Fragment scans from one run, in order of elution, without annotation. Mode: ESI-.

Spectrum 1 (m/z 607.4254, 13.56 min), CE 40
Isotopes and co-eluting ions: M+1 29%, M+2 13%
59.0140:100 190.1548:27 263.2709:28 302.2948:41 547.4033:66

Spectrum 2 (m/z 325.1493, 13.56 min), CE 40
67.9782:5 135.9310:6 149.1356:8 261.1882:14 281.2269:10 302.2944:22 307.1389:19 325.1480:100

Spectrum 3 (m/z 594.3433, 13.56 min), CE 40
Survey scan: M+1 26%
79.0353:50 208.9943:65 302.2724:100 302.3068:72 478.5687:55

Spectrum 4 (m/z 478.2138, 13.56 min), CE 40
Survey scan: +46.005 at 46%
88.9378:27 129.8980:33 225.8372:29 463.8450:29 478.2140:100

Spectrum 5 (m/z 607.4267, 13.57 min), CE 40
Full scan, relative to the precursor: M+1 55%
59.0139:100 77.9721:23 112.1510:28 157.0673:26 202.1399:25 302.2856:56 319.7183:27 422.2030:28 431.1190:26 547.4016:57

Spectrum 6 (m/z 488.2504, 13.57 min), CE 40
75.1050:36 80.9646:45 102.9854:39 104.1091:36 130.0178:44 131.0144:41 302.2834:69 351.7319:39 488.2497:100

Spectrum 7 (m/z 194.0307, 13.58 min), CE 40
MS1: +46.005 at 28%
55.2500:37 59.0140:73 114.1691:49 130.0182:100 144.6638:46 176.0210:50

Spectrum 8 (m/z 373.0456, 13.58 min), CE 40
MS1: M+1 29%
208.9766:41 225.0078:58 357.0140:100 358.9965:22 373.0491:30

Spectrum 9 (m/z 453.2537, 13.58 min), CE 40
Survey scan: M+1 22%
59.0137:100 91.9989:45 116.7147:48 148.4316:50

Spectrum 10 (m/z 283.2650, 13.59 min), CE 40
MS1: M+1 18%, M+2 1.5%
282.9957:1 283.1753:1 283.1871:1 283.2318:5 283.2649:100 283.3386:1

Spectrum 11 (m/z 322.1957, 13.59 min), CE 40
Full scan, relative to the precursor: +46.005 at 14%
74.9910:3 76.9703:35 77.9699:10 94.9810:8 134.9943:2 136.9738:2 150.9894:4 151.9900:4 152.9684:3 288.1532:5 304.1842:44 305.1612:4 306.1650:6 322.1948:100

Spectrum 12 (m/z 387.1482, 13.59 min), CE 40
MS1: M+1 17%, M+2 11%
61.0108:13 116.9289:100 120.0722:11 142.9252:16 152.8288:11 302.2714:36 302.3137:25 308.9679:11 343.1407:31 387.1490:58

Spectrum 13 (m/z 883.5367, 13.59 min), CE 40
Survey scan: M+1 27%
72.9511:30 78.9590:46 101.1337:32 193.8249:36 302.3005:100

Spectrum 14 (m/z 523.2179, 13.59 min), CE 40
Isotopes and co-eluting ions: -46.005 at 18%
114.1727:27 302.2866:100 505.2127:42

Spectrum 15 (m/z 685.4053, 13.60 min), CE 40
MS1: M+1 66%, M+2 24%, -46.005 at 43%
73.0745:45 101.1382:47 105.8829:51 302.2878:100 363.1465:58 390.9710:50 625.3798:68

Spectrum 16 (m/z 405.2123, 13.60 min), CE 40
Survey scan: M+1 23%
76.6208:55 105.1513:51 114.5051:65 391.1965:73 405.2081:100

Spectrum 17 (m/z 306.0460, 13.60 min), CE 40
89.0334:6 130.0177:22 131.0138:29 145.8625:8 174.0245:90 175.0209:73 176.0196:8 244.0282:15 262.0396:8 288.0353:100 289.0322:10 306.0455:29

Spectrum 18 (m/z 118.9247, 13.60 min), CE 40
82.0592:1 99.9261:2 101.9245:3 118.9246:100

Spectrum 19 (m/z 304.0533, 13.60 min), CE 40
173.0283:100 174.0247:71 286.0435:90 287.0407:66 287.9485:23 293.9035:26 297.6727:26

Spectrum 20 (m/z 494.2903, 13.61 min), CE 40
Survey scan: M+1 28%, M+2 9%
55.9900:9 59.9586:9 78.9594:17 100.0440:9 150.9260:9 196.0401:19 297.2437:100 302.2860:20 362.8369:10 494.2931:51

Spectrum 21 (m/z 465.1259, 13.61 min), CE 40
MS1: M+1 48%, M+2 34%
62.0137:20 62.0591:22 116.9290:88 126.8519:23 143.8954:23 157.8164:24 220.8033:30 257.9042:22 302.2892:41 421.1171:68 465.1235:100

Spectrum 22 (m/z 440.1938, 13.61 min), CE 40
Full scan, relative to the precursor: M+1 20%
105.0253:42 116.9294:98 126.9308:58 141.1002:45 144.9410:85 156.9509:39 302.2898:55 396.4201:42 440.1879:100

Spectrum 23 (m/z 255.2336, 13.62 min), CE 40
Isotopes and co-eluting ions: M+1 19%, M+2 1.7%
237.2239:1 255.2337:100

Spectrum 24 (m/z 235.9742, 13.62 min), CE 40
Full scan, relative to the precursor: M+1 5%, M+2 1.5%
59.0140:100 191.9845:8 235.9742:5

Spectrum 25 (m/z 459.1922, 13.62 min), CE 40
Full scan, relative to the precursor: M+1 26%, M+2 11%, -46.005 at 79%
89.0466:17 154.9479:100 209.9162:17 214.9156:26 236.8924:16 302.2927:34 372.9508:22 396.9205:16 399.1716:53

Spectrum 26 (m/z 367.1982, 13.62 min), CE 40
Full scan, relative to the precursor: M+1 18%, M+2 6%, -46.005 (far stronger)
80.9654:100 92.8615:20 112.9378:65 149.9749:23 152.1176:17 189.0356:19 241.2005:27 302.2754:24

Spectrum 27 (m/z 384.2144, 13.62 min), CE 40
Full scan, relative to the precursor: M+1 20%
59.0140:100 60.0174:14 302.2906:19 324.1975:8

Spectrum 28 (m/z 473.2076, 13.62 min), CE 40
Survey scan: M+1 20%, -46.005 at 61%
58.0632:53 98.9945:73 116.8938:56 130.9450:72 302.2877:100

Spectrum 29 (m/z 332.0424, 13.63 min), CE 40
72.0376:39 90.8754:43 101.1325:52 142.9256:100 189.9378:50 222.2767:40 265.7552:42 288.0373:57 314.0311:76 332.0424:79

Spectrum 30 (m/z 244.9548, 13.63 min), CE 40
141.9291:4 142.9254:100 143.9255:7 244.9555:48

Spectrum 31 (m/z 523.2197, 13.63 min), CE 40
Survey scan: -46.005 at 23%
64.0906:53 116.9291:92 375.4218:49 505.2172:100

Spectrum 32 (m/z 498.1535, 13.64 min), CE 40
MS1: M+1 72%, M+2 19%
143.8921:23 147.8769:28 149.1152:21 244.8636:21 246.2273:20 267.7137:21 273.2733:21 414.1330:33 438.1336:72 456.1396:100 460.5473:22 493.6796:23

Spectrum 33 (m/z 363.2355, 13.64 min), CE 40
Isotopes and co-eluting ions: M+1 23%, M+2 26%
59.0140:10 61.0105:71 80.9655:100 93.0581:11 203.1803:13 257.2290:33 300.0699:14 301.2178:58 321.1915:16 363.2377:43

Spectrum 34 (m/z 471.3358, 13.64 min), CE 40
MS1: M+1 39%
208.9763:23 210.9561:9 226.9869:32 236.1281:8 282.2238:100 339.9591:7 381.1592:20 471.3366:66

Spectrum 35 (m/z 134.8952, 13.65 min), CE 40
99.9262:7 108.0230:1 117.9191:1 120.9778:1 134.8951:100

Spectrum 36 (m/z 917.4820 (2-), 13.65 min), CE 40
142.0516:6 181.6687:4 290.0881:29 291.3875:5 312.8048:5 315.5252:4 606.1742:5 917.4807:100 1544.8616:14 1545.8528:11

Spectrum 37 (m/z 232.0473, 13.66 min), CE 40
87.0061:4 141.9288:6 142.9248:18 143.9250:27 232.0477:100

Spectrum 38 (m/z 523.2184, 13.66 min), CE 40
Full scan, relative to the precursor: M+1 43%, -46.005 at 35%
56.0742:47 116.9290:69 175.0265:49 209.2527:57 255.1693:49 302.2955:100 505.2054:99

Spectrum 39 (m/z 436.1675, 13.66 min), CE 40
67.8826:46 85.9010:50 107.9617:54 116.8608:51 164.0010:47 176.7944:53 242.1088:57 325.0496:100 371.9231:52 392.2696:83

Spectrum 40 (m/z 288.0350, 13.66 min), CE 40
198.7755:11 221.2771:10 263.7066:11 266.0995:10 288.0350:100

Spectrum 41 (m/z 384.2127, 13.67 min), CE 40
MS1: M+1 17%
59.0141:100 98.9465:9 235.9722:11 278.1399:9 302.3023:18 308.1145:9 347.7734:10 366.1291:14

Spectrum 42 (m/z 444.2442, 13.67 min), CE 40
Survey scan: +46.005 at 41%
71.0402:11 143.0031:12 302.2698:22 302.3096:27 444.2442:100

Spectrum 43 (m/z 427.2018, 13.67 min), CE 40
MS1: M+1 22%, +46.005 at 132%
154.9482:20 168.9634:44 182.9789:100 302.2932:57 427.2015:18

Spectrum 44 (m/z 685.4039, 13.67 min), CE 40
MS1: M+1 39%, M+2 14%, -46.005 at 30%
112.0793:31 177.0371:30 302.2789:49 302.3116:49 322.2756:32 381.0298:34 381.1608:100 495.1868:33

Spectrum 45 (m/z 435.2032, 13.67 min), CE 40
56.0102:33 89.0584:37 130.9023:36 174.9883:37 302.2870:100 338.7734:44 435.2028:81

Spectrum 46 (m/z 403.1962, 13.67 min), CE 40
76.9703:50 95.0472:19 156.9443:23 159.0472:18 303.1800:21 321.1931:100 343.7991:19 403.2022:20

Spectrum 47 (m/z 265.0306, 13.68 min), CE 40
96.9604:100 131.0140:9 133.0095:36 221.0238:8 247.0193:3 265.0319:10

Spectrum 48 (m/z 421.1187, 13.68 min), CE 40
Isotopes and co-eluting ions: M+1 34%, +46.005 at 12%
99.9266:10 233.9121:14 234.9208:9 236.8622:11 236.9006:8 237.8700:14 251.9227:24 261.9430:9 309.9061:8 421.1177:100

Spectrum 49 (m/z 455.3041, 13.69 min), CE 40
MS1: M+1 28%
52.0223:21 125.1206:22 172.9477:23 179.1665:25 298.2173:46 302.2957:61 378.4633:25 455.2991:100

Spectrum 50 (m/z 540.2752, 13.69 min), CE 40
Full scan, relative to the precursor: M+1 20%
78.9595:100 85.8570:68 87.4912:62 97.1181:64 114.1710:83 169.7896:83 181.5129:72 190.4806:76 222.3290:72 246.4384:69

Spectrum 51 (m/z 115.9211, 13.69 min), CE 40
99.9261:40 115.9210:100

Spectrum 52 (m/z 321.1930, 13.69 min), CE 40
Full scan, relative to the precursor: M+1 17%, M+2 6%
74.9910:4 76.9703:43 93.0017:2 94.9809:9 134.9943:4 136.9736:2 149.0100:2 150.9893:8 152.9685:4 287.1512:6 303.1823:41 304.1841:2 305.1615:6 321.1928:100

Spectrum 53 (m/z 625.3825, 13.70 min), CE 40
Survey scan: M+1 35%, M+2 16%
90.9103:9 99.9872:8 167.1973:10 201.0794:9 207.2056:9 269.2360:10 291.3355:9 302.3026:18 363.1508:29 381.1609:100 473.2183:10 494.5138:10 625.3758:21

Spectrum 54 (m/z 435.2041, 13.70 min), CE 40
59.8873:30 59.9403:36 61.0781:31 110.8559:28 302.3029:63 416.0212:35 435.2024:100

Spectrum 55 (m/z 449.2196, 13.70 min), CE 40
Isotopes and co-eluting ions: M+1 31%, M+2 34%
60.2533:28 85.3817:27 115.5128:26 194.7010:29 285.6473:32 302.2782:100 449.2182:57

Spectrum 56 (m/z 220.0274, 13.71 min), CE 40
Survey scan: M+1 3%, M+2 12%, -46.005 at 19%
86.0107:1 87.0070:2 88.0061:4 89.0025:9 117.9294:2 128.8409:1 143.9255:4 175.9527:1 176.0210:2 201.9879:1 202.0176:2 202.8510:2 220.0272:100

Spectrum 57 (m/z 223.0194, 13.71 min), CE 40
56.9478:57 74.9908:100 88.9767:69 89.0024:82 154.0717:63 179.0118:72 206.9968:70

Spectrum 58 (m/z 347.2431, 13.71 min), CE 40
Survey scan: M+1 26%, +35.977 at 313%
59.0142:45 70.0695:38 80.9569:49 95.9598:39 96.1106:35 96.9605:100 142.9252:50 265.1481:91 270.8938:36

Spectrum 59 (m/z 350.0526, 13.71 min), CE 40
80.9771:33 97.0726:32 218.0322:41 275.8759:32 302.3004:100

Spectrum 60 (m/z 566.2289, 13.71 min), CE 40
67.5950:81 73.0641:81 102.5949:81 110.4716:78 215.3213:76 299.9919:100

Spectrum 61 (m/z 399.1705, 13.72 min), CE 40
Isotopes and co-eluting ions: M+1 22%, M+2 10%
154.9479:100 172.9582:7 381.1611:4 399.1700:10

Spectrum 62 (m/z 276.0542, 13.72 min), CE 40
73.0775:9 130.0175:81 131.0140:100 142.9252:9 143.9255:8 144.0335:27 145.0297:50 230.7756:10 232.0468:22 276.0547:49

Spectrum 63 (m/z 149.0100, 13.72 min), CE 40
50.3740:4 74.9911:29 78.3827:4 93.0017:13 134.2042:5 134.5948:4 149.0099:100

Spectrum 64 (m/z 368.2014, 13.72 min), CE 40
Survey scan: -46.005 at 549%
50.9664:40 115.9206:53 116.9293:100 117.9288:89 176.0838:50 182.8905:46 194.9208:39 199.9140:41

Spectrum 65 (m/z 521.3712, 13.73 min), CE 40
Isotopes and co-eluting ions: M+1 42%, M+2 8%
53.5385:4 71.3563:3 86.3698:3 95.7864:4 96.4922:3 142.9255:4 199.1712:100

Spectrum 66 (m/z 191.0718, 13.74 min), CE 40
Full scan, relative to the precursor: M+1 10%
59.0141:100 108.9973:19 148.9400:30 159.0457:32

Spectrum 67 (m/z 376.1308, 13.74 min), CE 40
59.0140:90 66.9738:17 132.0134:19 181.8183:17 199.1718:100 302.3041:33 376.1310:81

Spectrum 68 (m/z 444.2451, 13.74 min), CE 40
68.5079:11 78.1297:13 302.3022:50 382.4048:13 444.2426:100

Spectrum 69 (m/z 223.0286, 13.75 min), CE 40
74.9908:17 128.0941:5 149.0100:14 179.0121:6 180.8245:5 203.9528:5 223.0293:100

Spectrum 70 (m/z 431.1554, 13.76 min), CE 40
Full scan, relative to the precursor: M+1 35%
95.8658:27 116.9289:100 126.1334:27 130.1752:26 142.9255:83 160.9355:70 234.2422:27 282.9961:36 302.3061:86 387.1505:32 431.1528:45

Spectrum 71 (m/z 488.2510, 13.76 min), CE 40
75.1087:31 131.0138:52 149.1248:34 393.2289:35 402.8089:33 488.2458:100

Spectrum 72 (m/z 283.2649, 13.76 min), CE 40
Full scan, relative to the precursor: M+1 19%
283.1706:1 283.2310:6 283.2649:100 283.3032:1 283.3394:1

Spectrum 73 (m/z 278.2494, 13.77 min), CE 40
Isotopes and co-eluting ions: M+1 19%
58.0300:98 80.9597:16 132.0133:28 133.0100:61 142.9258:18 147.0249:20 172.9378:16 204.9077:24 278.2503:100

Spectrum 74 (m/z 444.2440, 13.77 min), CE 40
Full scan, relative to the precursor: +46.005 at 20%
63.0474:10 293.2023:10 296.1478:12 444.2444:100

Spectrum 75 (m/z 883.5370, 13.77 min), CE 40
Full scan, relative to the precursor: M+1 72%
82.0876:51 126.8393:51 145.9678:46 175.0382:50 190.8294:57 270.9253:55 302.2897:98 313.8840:55 719.7498:50 874.1504:55 883.5342:100

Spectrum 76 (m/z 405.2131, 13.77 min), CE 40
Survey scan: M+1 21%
53.2200:67 112.1589:76 123.5681:61 136.2355:74 155.4404:67 167.7068:67 391.1949:100 405.2136:81

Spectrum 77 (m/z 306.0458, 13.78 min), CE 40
130.0177:13 131.0139:26 174.0246:96 175.0210:84 180.1511:7 224.7554:8 244.0288:17 288.0355:100 288.0693:13 306.0464:23

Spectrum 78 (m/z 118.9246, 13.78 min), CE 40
99.9260:2 101.9243:4 118.9246:100

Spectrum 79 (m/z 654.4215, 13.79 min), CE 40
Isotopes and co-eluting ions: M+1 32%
58.9450:17 70.0303:19 73.0411:19 114.0204:24 131.0473:26 539.3927:29 561.9109:17 654.4175:100

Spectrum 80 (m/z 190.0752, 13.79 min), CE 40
58.9946:100 63.0176:62 108.8487:65 139.0048:62 158.0493:99

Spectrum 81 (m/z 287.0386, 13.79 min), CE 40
53.0764:16 57.1303:15 62.1172:14 66.7460:17 190.8826:15 225.3829:15 287.0396:100

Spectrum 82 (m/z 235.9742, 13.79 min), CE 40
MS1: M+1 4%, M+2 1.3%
59.0140:100 191.9845:8 208.9509:3 235.9742:4

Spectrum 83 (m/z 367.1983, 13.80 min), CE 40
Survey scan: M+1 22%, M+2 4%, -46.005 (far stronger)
51.0211:56 71.0100:61 102.0946:65 116.9291:69 118.9272:76 142.9254:89 286.9593:79 302.3010:100

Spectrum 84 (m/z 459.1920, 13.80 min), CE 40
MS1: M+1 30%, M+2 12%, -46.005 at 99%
154.9481:100 158.9057:10 214.9149:12 302.2823:15 399.1679:28 403.0430:10

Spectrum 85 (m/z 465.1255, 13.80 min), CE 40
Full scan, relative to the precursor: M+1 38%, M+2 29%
59.0141:26 75.8720:20 116.9293:100 145.1036:20 172.9384:22 251.9216:24 265.0689:20 302.3019:34 312.3252:20 421.1161:58 465.1283:94

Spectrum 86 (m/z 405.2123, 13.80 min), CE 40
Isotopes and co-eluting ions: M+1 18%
70.0750:42 73.0706:48 83.9375:49 209.1483:46 219.0396:47 270.0114:49 302.2842:100 405.2097:84

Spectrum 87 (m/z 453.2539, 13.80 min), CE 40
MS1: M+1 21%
59.0140:100 101.1308:31 160.1312:31 302.2763:57 302.3111:53

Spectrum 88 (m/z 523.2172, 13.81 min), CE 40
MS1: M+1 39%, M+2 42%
57.0275:37 116.9292:54 329.2363:39 505.2092:100

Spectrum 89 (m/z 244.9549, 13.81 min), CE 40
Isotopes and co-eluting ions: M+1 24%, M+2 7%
142.9253:100 143.9256:8 244.9553:47

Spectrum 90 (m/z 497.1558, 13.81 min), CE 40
114.9425:13 210.2665:13 241.8856:19 302.3005:22 312.9841:12 326.8940:15 437.1353:100

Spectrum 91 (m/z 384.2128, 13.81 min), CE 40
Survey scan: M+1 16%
59.0141:100 73.9659:5 202.9691:5 249.8706:5 324.1911:9 366.1397:7 381.9497:6

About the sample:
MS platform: Thermo Q Exactive HF hybrid Orbitrap
Run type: pooled QC
Run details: material: Brain cortex; chromatography: Reversed phase; Thermo Hypersil GOLD aQ (100 x 2.1mm,1.9um)
Data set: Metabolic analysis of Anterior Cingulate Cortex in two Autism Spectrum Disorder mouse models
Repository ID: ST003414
